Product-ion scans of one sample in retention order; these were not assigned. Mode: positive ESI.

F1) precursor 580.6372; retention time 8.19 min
{"mz_array": [580.6379,296.3189,578.6235,324.3517,268.2867,352.3880,562.6259,269.2906,563.6412,181.0659,328.3498,393.3462,237.0950,410.3755,283.2498,577.4613,301.3159,240.1143,254.1905,113.0313,157.0842], "intensity_array": [10000,1888,1788,1240,1152,764,752,484,352,340,332,324,312,308,304,292,276,268,268,264,264]}

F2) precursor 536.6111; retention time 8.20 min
{"mz_array": [536.6107,533.4628,284.3205,208.1882,282.3049,296.3188,534.5948,534.4661,520.5795,256.2484,282.2670,311.2844,264.2555,226.2019,239.2229,209.1938,283.2521,285.3257,283.3068], "intensity_array": [10000,275,263,238,176,163,151,123,115,111,103,74,72,66,63,62,58,52,51]}

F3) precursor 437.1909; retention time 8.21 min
{"mz_array": [437.1895,435.2210,97.0748,209.0571,111.0910,163.0492,179.0459,237.0977,123.0177,335.1718], "intensity_array": [10000,1617,921,704,650,573,565,542,534,534]}

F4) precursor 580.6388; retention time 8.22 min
{"mz_array": [580.6371,296.3212,324.3523,578.6211,352.3840,268.2849,325.3546,410.3721,297.3242,562.6184,282.2646,335.1757,181.0636,577.4748,353.3893,578.4550,209.0611,282.3067,299.2647,237.0929,137.0334,311.2853], "intensity_array": [10000,1768,1611,1327,940,665,546,463,416,394,343,340,329,322,278,275,271,271,260,253,246,238]}

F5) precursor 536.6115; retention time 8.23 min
{"mz_array": [536.6115,284.3193,296.3218,282.3046,534.5938,208.1905,256.2516,520.5794,533.4656,283.2525,284.2834,282.2696,311.2823,297.3266,534.4656,285.3204,283.3064,237.0963,264.2516], "intensity_array": [10000,283,280,264,166,150,139,132,100,100,94,89,87,68,63,62,61,61,57]}

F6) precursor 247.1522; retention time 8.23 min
{"mz_array": [124.0616,148.0643,107.0329,189.0942,125.0667,149.0668,165.0912], "intensity_array": [10000,2603,1133,504,464,326,309]}

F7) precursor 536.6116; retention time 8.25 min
{"mz_array": [536.6113,284.3199,282.3042,296.3208,534.5944,311.2843,285.3225,533.4644,520.5751,256.2517,267.2575,284.2834,283.3089,534.4853,282.2694,297.3223], "intensity_array": [10000,372,258,227,171,142,115,108,103,101,84,64,63,61,59,50]}

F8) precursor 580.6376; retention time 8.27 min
{"mz_array": [580.6382,296.3231,324.3531,578.6220,578.6569,268.2872,562.6268,352.3850,409.2124,297.3242,237.0964,282.2666,195.0804,283.2512,137.0367,558.0099,93.0389,97.0728,325.3491,534.5914,87.0158,328.3596,578.5101], "intensity_array": [10000,2041,1547,1174,1017,723,677,573,390,358,308,308,283,272,269,269,265,265,261,261,244,236,236]}

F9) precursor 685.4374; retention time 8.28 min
{"mz_array": [685.4368], "intensity_array": [10000]}

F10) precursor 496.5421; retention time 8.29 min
{"mz_array": [496.5428,494.5616,268.2879,296.3211,240.2536,478.5300,269.2891,272.2836,241.2590,297.3238,479.5310,300.3169,244.2480,242.2699], "intensity_array": [10000,7944,3335,1873,1833,1042,593,391,367,359,359,334,333,240]}

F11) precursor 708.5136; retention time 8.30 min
{"mz_array": [551.3266,607.3900,495.2630,663.4541,552.3304,608.3943,664.4562,496.2683,439.2009,609.3959,553.3325,665.4633,440.2029,497.2672,705.5933], "intensity_array": [10000,9097,7959,6606,4128,3528,3162,2844,1483,790,681,669,662,424,327]}

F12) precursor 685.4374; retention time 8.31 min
{"mz_array": [685.4373], "intensity_array": [10000]}

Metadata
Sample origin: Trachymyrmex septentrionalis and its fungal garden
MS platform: impact HD
Latitude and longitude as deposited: 39.78 N, 74.63 W
Extract: dichloromethane:methanol 2:1
Material: fungus garden
Project: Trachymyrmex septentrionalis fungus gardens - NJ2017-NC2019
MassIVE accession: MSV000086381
